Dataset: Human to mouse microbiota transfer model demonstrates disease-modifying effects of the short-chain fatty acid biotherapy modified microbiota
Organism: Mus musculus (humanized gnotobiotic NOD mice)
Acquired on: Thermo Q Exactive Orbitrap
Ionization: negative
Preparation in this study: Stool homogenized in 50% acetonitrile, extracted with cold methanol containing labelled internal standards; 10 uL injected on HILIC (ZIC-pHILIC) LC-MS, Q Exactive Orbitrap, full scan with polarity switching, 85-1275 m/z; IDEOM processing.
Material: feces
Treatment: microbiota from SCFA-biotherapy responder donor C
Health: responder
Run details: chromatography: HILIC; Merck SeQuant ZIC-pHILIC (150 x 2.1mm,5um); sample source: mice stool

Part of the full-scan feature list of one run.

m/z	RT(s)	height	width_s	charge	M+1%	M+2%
245.049	652	5.9e6	14	1	14	-
206.062	652	3.6e6	14	-	-	-
289.055	652	2.9e6	17	1	15	-
305.070	653	2.6e7	15	1	17	7
351.055	653	2.8e6	15	-	-	-
135.031	654	1.1e7	15	1	6	-
266.089	654	1.9e7	16	1	7	-
226.036	658	1.6e7	17	1	7	-
217.108	658	4.6e6	13	1	16	-
183.030	660	4.2e6	19	1	10	-
286.093	661	1.0e7	18	-	-	-
241.108	661	9.8e6	14	-	-	-
159.077	666	5.0e6	16	1	7	-
119.035	667	3.6e6	22	1	5	-
203.056	667	2.7e6	19	1	10	-
229.072	669	5.3e6	23	1	11	-
206.082	669	3.7e6	16	-	-	-
247.119	672	5.7e6	16	1	13	2
287.125	672	5.0e6	21	-	-	-
149.072	672	3.2e6	17	-	-	-
187.098	675	5.2e6	14	1	10	-
158.046	677	2.4e7	21	1	7	-
189.041	677	2.9e6	16	1	8	-
148.044	681	5.1e6	15	-	-	-
289.093	681	2.8e6	18	-	-	-
155.046	686	6.7e6	16	1	6	-
239.092	687	2.9e6	39	1	14	-
221.067	691	2.8e6	29	1	8	-
217.072	692	4.7e6	21	1	9	7
124.991	696	1.1e7	13	1	3	4
242.078	696	6.1e6	53	1	11	-
203.083	696	3.1e6	18	-	-	-
215.056	699	2.9e6	17	1	9	-
272.089	703	2.7e6	21	1	11	-
182.046	705	9.1e6	18	1	9	-
211.028	706	4.3e6	13	1	6	4
151.026	709	1.2e7	15	1	6	-
177.040	709	4.8e6	18	1	7	-
299.100	716	2.7e6	25	1	13	-
290.088	717	4.8e7	21	1	13	1
292.106	717	2.8e6	24	-	-	-
181.051	719	4.8e7	15	1	10	1
137.061	720	3.6e7	15	1	9	-
203.032	720	5.0e6	16	-	-	-
283.039	721	2.8e6	15	1	20	-
179.056	727	4.7e7	20	1	7	-
301.104	727	1.1e7	22	1	13	-
149.045	732	5.6e7	18	1	6	1
197.012	734	1.7e7	15	1	6	4
323.099	734	7.4e6	22	1	14	-
387.060	735	2.7e7	59	1	14	5
294.084	735	5.9e6	21	-	-	-
105.019	740	2.2e7	15	-	-	-
116.072	741	7.9e6	16	-	-	-
254.067	744	1.3e7	30	1	11	-
166.957	744	4.5e6	111	-	-	-
165.040	747	5.1e6	15	1	6	-
162.960	748	4.0e6	88	-	-	-
563.140	748	3.1e6	25	1	32	-
184.968	750	4.7e6	111	-	-	-
228.932	750	3.6e6	95	-	-	-
188.939	754	6.5e6	98	-	-	-
227.023	755	3.4e7	18	1	7	4
122.968	757	6.0e6	111	-	-	-
222.041	758	6.0e6	16	1	12	-
175.061	759	3.5e6	19	1	9	-
114.056	760	1.4e7	14	1	6	-
359.157	760	6.7e6	23	-	-	-
330.061	760	3.2e6	15	1	13	-
228.062	761	6.2e6	16	1	9	-
282.084	761	3.2e6	16	-	-	-
100.986	761	1.4e7	157	1	2	-
191.056	761	4.0e6	25	-	-	-
144.975	762	6.1e6	149	-	-	-
135.030	766	8.9e6	17	1	5	-
221.067	767	6.7e6	28	-	-	-
172.061	768	5.2e6	28	-	-	-
205.035	770	6.5e6	15	1	8	2
167.013	771	2.9e6	13	-	-	-
217.046	772	4.0e6	15	1	7	-
262.093	774	4.8e6	33	1	12	-
326.099	776	3.4e6	17	1	15	-
167.021	779	2.9e6	13	-	-	-
321.049	781	1.3e7	15	1	12	2
303.120	781	3.3e6	29	1	14	-
202.049	782	3.1e6	16	-	-	-
180.067	783	1.5e7	17	-	-	-
274.105	785	2.8e6	25	1	11	-
312.095	792	3.4e6	19	-	-	-
389.076	793	6.9e6	23	1	16	6
165.040	800	1.4e7	23	1	6	2
313.140	800	3.0e6	17	1	14	-
308.099	803	8.7e6	24	-	-	-
284.125	814	4.4e6	17	1	13	-
340.151	815	3.7e6	17	1	17	-
302.136	816	3.0e6	18	1	14	-
188.044	821	6.9e6	20	1	9	-
138.020	822	1.4e7	33	-	-	-
122.072	823	2.4e7	19	1	7	-
166.062	823	1.6e7	18	1	8	-
182.997	823	3.3e6	15	1	5	5
191.020	827	5.0e6	21	1	7	-
154.062	835	7.2e6	16	1	7	-
262.057	836	1.1e7	54	-	-	-
230.013	836	6.5e6	20	1	10	4
305.135	836	6.0e6	18	1	16	-
254.067	847	7.5e6	29	1	13	-
289.140	855	5.0e6	17	1	14	-
195.051	858	8.5e6	37	-	-	-
329.103	860	3.0e6	26	1	22	3
188.056	868	3.7e7	18	1	8	1
257.067	868	8.0e6	27	1	15	2
227.115	870	4.3e6	27	-	-	-
89.024	870	3.5e6	7	-	-	-
118.051	870	2.9e6	18	1	6	-
215.033	872	1.4e7	19	1	7	33
165.019	872	3.3e6	21	1	9	-
154.062	873	9.7e6	19	1	8	2
193.035	875	9.1e6	25	1	7	-
326.109	889	2.7e6	34	1	15	-
130.051	889	3.0e6	40	1	8	-
146.046	892	2.0e8	20	1	6	1
315.081	892	3.0e6	14	1	11	-
128.035	893	1.2e7	21	1	5	-
168.028	894	8.2e6	27	-	-	-
102.056	894	3.0e6	22	1	8	-
306.049	895	6.1e6	14	1	12	-
177.040	899	1.1e7	27	-	-	-
262.057	900	6.4e6	23	1	12	-
174.041	900	2.7e7	20	1	7	-
327.093	900	3.8e6	16	-	-	-
359.062	900	2.8e6	19	1	16	-
240.051	901	4.5e7	20	1	11	-
186.041	902	1.5e7	23	1	8	1
145.062	903	1.2e7	14	-	-	-
179.056	904	1.5e7	48	-	-	-
161.045	904	5.0e6	54	-	-	-
217.036	904	4.8e6	22	-	-	-
119.035	904	3.0e6	49	1	5	-
226.036	905	6.1e6	23	1	11	-
101.024	905	3.5e6	50	-	-	-
113.024	906	4.5e6	50	1	6	-
359.119	906	3.1e6	14	1	16	-
89.024	907	5.0e6	19	-	-	-
318.130	911	1.7e7	16	1	15	2
265.056	912	3.1e6	16	1	13	-
132.030	914	3.1e7	17	1	5	1
137.041	915	3.8e6	17	-	-	-
305.135	919	3.0e6	20	1	14	-
218.013	919	3.0e6	19	-	-	-
264.072	922	6.1e6	18	1	11	6
116.072	922	8.6e6	15	1	7	-
124.007	927	5.8e7	17	-	-	-
126.003	927	2.8e6	17	-	-	-
147.030	930	1.7e7	28	-	-	-
214.048	930	6.4e6	15	1	5	-
319.114	933	4.8e6	16	1	15	-
117.019	939	4.0e7	19	1	4	1
211.025	942	5.5e6	19	1	10	-
468.151	944	3.0e6	26	1	23	43
432.174	949	3.1e6	34	-	-	-
174.088	952	6.9e6	15	1	7	-
131.083	953	3.1e6	15	1	5	-
104.035	955	4.0e6	9	1	4	-
145.014	977	1.3e7	17	1	6	-
103.004	984	3.5e6	17	1	4	-
116.959	996	2.6e7	75	-	-	-
160.949	996	2.1e7	73	-	-	-
198.905	996	5.4e6	53	-	-	-
236.861	999	6.7e6	47	-	-	-
220.887	999	3.0e6	66	-	-	-
133.014	1001	4.7e7	16	1	5	1
115.004	1003	5.7e6	16	1	5	1
139.975	1006	8.3e6	67	-	-	-
95.986	1006	4.9e6	68	-	-	-
217.119	1010	5.1e6	14	1	11	-
245.125	1013	2.8e6	15	-	-	-
317.146	1025	1.3e7	16	-	-	-
307.151	1050	4.9e6	23	1	13	2
203.104	1061	9.0e6	14	1	9	1
241.012	1070	8.3e6	14	1	7	-
335.157	1104	6.2e6	19	1	14	-
191.020	1123	9.4e6	25	1	7	2
96.960	1127	1.4e7	14	1	0	5
175.025	1127	3.2e6	15	1	6	-
138.971	1142	2.2e7	14	1	2	5
275.023	1162	4.6e6	16	1	10	4
445.241	1263	4.3e6	13	1	20	4
317.146	1293	4.3e6	19	1	14	4
145.098	1332	6.4e6	14	1	6	-
173.104	1408	8.4e6	22	1	6	-
90.971	1543	3.8e6	455	-	-	-
256.919	1630	2.7e6	6	-	-	-
94.980	1631	3.1e7	9	-	-	-
166.054	1644	6.5e6	30	-	-	-
253.010	1649	3.7e6	17	-	-	-
225.161	1650	1.2e7	25	1	13	-
513.329	1651	1.1e7	24	-	-	-
227.201	1651	1.1e7	29	1	15	2
283.264	1651	9.9e6	23	1	19	2
677.496	1651	6.9e6	25	1	41	10
255.233	1652	2.6e7	24	1	17	-
451.328	1652	1.7e7	27	1	29	5
739.497	1652	8.5e6	25	1	45	-
487.305	1652	3.4e6	24	1	28	38
514.325	1701	1.2e7	73	1	27	-
253.010	1708	2.7e6	14	2	23	-
